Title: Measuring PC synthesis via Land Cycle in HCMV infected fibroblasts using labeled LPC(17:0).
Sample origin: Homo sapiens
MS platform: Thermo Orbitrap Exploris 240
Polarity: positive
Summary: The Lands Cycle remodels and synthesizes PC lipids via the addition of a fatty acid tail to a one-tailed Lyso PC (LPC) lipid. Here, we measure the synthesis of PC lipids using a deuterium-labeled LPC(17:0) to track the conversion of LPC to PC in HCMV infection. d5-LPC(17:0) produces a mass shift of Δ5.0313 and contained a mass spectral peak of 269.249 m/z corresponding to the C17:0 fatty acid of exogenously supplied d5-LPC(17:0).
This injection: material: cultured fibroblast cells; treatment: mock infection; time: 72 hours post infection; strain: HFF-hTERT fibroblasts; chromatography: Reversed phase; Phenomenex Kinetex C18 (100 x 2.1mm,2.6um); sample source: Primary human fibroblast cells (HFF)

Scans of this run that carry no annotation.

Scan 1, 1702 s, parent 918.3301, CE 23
357.2406:100 300.1871:77

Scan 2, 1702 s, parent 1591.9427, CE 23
714.9883:100 273.9655:94 1225.3777:92 191.5684:85 276.2176:83 364.3484:79 474.3252:76 442.4320:75 369.0065:74 203.0679:74 217.4063:73 351.0894:72

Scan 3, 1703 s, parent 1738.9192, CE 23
603.8262:100 364.8907:97 935.5708:94 770.7812:89 815.1458:87 331.6014:86 878.1080:86 213.7126:83 189.4684:82 615.9355:82 466.1824:79 484.1500:79 404.4357:77

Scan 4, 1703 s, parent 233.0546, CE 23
233.0544:100 131.0302:10 73.9828:10 83.1008:10

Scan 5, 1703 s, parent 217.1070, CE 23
217.1071:100 155.2720:15 80.8098:15

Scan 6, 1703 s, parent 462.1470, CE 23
312.1383:100 448.1389:90 158.1695:86 355.7706:86 329.9573:83 131.1142:80 94.9558:77 78.8953:73

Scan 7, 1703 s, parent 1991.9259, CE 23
1981.8949:100 1781.6252:92 330.9466:91 157.0107:89 157.7851:87 608.5885:86 1332.5535:85 202.2499:85 1664.1904:84 503.8056:83 555.7073:83 151.3923:70

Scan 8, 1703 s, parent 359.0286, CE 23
202.0657:100 56.0151:72 207.7985:61 94.0453:58 197.8503:56

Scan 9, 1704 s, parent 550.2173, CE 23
544.4606:100 453.1308:95 78.6051:94 190.6891:87 62.7648:84 63.5267:83 196.0453:81

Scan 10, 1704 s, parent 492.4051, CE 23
273.8813:100 227.5211:100 340.5624:93 226.4267:89 68.0251:87 222.0248:82

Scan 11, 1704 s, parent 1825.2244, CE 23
202.0889:100 556.0789:66 1787.2173:64 388.5285:61 260.9986:59 394.3160:58 618.8954:58 1813.8666:58 707.9902:57 523.2513:56 155.7059:52

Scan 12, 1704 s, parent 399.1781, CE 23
399.1777:100 248.0255:2 205.8186:2 256.2860:2

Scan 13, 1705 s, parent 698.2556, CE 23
295.1045:100 239.0949:72 369.1221:71 202.0890:59 394.3801:40 221.0850:40 630.7369:34 529.5309:33 329.0426:32 414.4014:30

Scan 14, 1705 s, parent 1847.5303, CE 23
910.5976:100 610.9058:92 761.1501:87 534.4648:87 467.2774:84 1151.2710:82 355.3173:82 173.3678:80 301.1113:80

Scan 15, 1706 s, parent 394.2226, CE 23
150.9004:100 292.2155:97 307.7800:94 331.2459:93 52.0291:92 184.1982:87

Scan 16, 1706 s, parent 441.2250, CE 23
441.2248:100 75.9299:5 73.9566:5 165.2128:4 333.2132:4

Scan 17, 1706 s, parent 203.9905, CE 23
203.9906:100 60.0789:14 59.0049:12 59.0615:11

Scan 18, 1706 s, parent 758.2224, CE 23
299.0618:100 429.0887:62 503.1074:61 355.0708:42 415.0368:41 359.0288:39 281.0508:30 239.0959:22 221.0849:15 225.0435:11 167.0559:10 341.0186:9 149.0450:9 295.1044:7 369.1227:6 299.0402:6 758.2205:5 184.0739:4

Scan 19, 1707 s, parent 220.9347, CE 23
90.9767:100 141.1358:32 101.0135:32 104.8658:32 57.0546:31 161.1117:29 168.9070:28 65.0268:28

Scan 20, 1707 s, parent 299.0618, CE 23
202.0656:100 190.7849:66 132.1028:57 96.8738:56 232.2715:52

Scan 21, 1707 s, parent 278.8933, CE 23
80.9479:100 110.0763:81 79.9888:81

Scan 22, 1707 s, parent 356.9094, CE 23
72.8078:100 115.1356:92 58.1721:92 328.0383:91 68.2756:91 103.5091:90 50.1276:84

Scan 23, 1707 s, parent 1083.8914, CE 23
737.3727:100 118.0342:97 356.2324:93 269.1257:90 544.4251:88 336.9804:80 262.1070:78

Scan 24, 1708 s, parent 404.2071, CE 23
113.9054:100 348.1951:98 315.8368:95 388.2314:91 248.8624:86 379.8629:77

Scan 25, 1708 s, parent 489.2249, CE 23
489.2255:100 279.2604:12 65.9388:11 225.2406:10 54.9619:10 353.0735:10 475.4001:10 229.0698:9 231.2812:9

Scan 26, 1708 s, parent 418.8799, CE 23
55.3161:100 50.4781:97 293.6299:95 353.2353:88 50.6442:80 164.3607:80 85.7406:78 70.6523:76 80.5856:76

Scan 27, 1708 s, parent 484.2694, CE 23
361.7344:100 369.8563:92 102.8688:80 291.1164:80 73.0220:79 320.9908:77 238.2955:76 458.7088:76 104.1006:75

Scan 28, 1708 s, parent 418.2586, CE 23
88.9780:100 342.6599:78 56.0663:71 350.8925:65 73.0860:61

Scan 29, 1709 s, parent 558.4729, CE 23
374.6898:100 424.9627:94 460.4394:93 319.2197:83 110.1059:82 93.9637:79

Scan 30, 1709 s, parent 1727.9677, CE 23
202.0889:100 1149.1321:74 1336.5272:73 643.1603:71 374.0082:68 165.7345:68 1062.0278:65 708.8362:64 186.2594:63 333.4609:63 160.5203:58 620.4880:57 159.6425:56

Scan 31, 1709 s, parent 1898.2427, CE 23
179.5500:100 747.6890:100 1276.7401:98 161.8110:97 270.2638:91 688.7109:86

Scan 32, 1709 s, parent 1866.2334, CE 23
1118.6560:100 1864.1846:90 1218.7631:86 216.9858:79 681.4568:77 475.6549:77 631.9636:77

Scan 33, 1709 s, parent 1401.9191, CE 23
518.7694:100 908.9498:92 439.0211:89 414.1035:86 325.0060:86 398.4248:77

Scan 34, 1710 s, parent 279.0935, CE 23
279.0931:100 182.0548:32 97.0234:30 140.9222:29 98.9306:28 68.8891:26

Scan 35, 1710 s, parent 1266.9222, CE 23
1210.8965:100 748.7994:99 780.5857:91 211.8804:87 317.2096:82 240.7932:79 193.0671:76

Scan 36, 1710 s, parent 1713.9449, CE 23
799.8702:100 833.8863:94 818.6042:94 822.4785:91 614.9029:87 1045.5575:85

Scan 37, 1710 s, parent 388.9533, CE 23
160.1832:100 340.7987:89 95.0161:86 167.9896:78 50.0145:78

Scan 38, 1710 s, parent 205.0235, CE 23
205.0233:100 88.9781:14 110.0258:9

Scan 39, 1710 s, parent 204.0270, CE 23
204.0269:100 56.9244:13 135.0635:12 120.9608:11

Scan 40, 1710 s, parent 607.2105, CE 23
72.9975:100 74.0214:98 313.9686:97 216.9685:91 116.9875:91 192.0164:90

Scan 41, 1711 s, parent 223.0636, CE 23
223.0636:100 75.5623:19 85.5362:19 55.6405:19 79.3611:15 107.7421:15

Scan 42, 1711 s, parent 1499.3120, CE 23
596.9559:100 504.9320:98 1254.4900:91 808.2593:90 1167.5327:87 721.9326:84 202.1031:82 328.8708:82 444.9981:79 862.2037:74

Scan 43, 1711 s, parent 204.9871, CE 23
204.9868:100 88.9781:24 126.9025:11 125.0692:11

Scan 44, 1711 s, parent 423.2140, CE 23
423.2140:100 223.9632:15 369.1260:15 243.7796:15

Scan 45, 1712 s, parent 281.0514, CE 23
281.0513:100 61.0433:37 88.8941:37

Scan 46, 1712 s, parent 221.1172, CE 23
221.1174:100 90.9767:49 59.9203:10 52.9216:10 177.1396:9

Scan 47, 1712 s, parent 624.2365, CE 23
295.1049:100 455.1488:68 96.0072:64 131.0706:63 238.1185:60 368.2675:59

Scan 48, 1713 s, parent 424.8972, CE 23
147.1011:100 226.9855:92 422.6808:88 108.0386:77 190.9708:71 259.2019:69 200.9712:66

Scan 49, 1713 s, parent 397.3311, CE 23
397.3319:100 255.3203:54 174.2038:53 60.8862:53 164.0890:51 159.0147:50

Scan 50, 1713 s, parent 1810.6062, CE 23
729.7599:100 172.0689:99 1000.1807:98 1359.9911:93 867.0803:90 223.0751:89 394.1945:87 496.6017:87 172.5016:86 705.0708:86 232.7757:83 926.1382:81 335.7171:78 272.8373:78 199.3607:73 175.8709:72

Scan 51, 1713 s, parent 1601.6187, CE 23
1549.5012:100 407.5129:98 1439.0229:89 273.4718:86 483.3302:84 225.3335:84 728.8063:82 315.0901:81 177.1763:81

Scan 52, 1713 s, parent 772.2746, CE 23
202.0889:100 80.9478:96 202.0658:75 239.0957:74 738.9039:70 626.7208:66 589.7506:58 489.4565:54 205.9875:54

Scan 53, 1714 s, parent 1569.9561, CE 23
202.0888:100 633.3166:63 779.4243:57 408.0201:56 264.4383:51 172.5468:51 469.7908:49 442.6230:49 982.4036:49

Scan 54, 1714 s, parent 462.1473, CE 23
93.8706:100 252.0911:91 334.1432:91 69.9340:90 141.0941:89

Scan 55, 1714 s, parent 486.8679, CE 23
202.0890:100 240.1132:56 231.9840:54 107.0905:53 208.7721:51 239.1377:51

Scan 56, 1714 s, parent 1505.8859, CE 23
175.9385:100 481.4766:93 258.9696:83 349.9431:81 153.9597:77

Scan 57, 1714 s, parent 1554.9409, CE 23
179.3787:100 1168.1364:96 200.9023:93 179.3889:92 377.2125:89 325.8977:89 347.1543:87 499.1898:86 201.2346:82

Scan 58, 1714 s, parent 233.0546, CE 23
233.0543:100 189.7850:16 100.0609:15

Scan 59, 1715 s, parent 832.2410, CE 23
355.0700:100 299.0620:24 221.0847:17 429.0888:17 281.0521:12 239.0944:12 503.1062:11 415.0386:11 150.0979:7 169.1615:6 511.6981:6 150.0902:6 149.0447:6

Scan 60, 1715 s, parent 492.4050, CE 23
66.9006:100 300.0882:100 345.3911:94 108.0575:94 105.0268:90 203.0712:87 456.4979:87 148.8537:85 331.2054:85

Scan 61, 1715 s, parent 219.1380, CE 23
219.1377:100 202.0655:73 55.9571:34

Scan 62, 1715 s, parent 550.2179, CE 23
202.0657:100 363.9277:58 108.9801:56 394.9767:54 72.9086:47

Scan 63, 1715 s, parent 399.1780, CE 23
399.1777:100 65.0584:3 271.7717:2 166.0688:2 88.9779:2 75.0226:2 102.9847:2

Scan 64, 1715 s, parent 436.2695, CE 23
323.8262:100 136.0542:100 290.7158:95 182.2222:93 187.0479:91 255.2387:85

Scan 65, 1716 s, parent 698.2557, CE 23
295.1034:100 369.1229:74 239.0948:50 221.0842:48 148.9887:43 120.8444:33

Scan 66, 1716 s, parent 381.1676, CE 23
381.1672:100 133.9944:9 326.6781:9 241.8663:8 106.8850:7 155.8230:7

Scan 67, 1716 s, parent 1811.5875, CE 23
1662.9880:100 1076.5059:90 244.5993:86 787.3568:84 553.5068:78 159.5623:74

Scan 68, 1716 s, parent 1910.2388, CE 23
1239.0001:100 1321.7499:100 1127.1191:97 726.7818:94 315.1884:88 151.0173:83 413.8553:81 204.4255:77 274.1060:76

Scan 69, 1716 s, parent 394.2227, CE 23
244.1389:100 202.9455:89 139.8739:82 172.8032:82 60.0820:80 337.7798:77

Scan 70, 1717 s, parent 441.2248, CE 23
441.2247:100 62.9284:4 398.0904:4

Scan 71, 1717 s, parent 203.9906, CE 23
203.9906:100 88.9783:22 184.8331:14

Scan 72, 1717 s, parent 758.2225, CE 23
299.0616:100 429.0889:74 503.1071:54 355.0699:44 415.0361:44 281.0510:30 359.0288:28 239.0952:21 167.0558:15 221.0848:14 225.0431:13 758.2223:12 149.0449:11 299.0817:7 341.0189:7 223.0631:5 295.1036:5 369.1222:5

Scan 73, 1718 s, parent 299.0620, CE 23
299.0616:100 91.9589:59 225.1270:59 281.0523:54 106.0574:51 228.9365:49 214.9017:49 183.1597:48

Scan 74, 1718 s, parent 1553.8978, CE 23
1117.8882:100 926.1626:88 1315.9855:87 194.0473:80 164.6508:77 554.2412:73 207.2340:71 213.8108:67
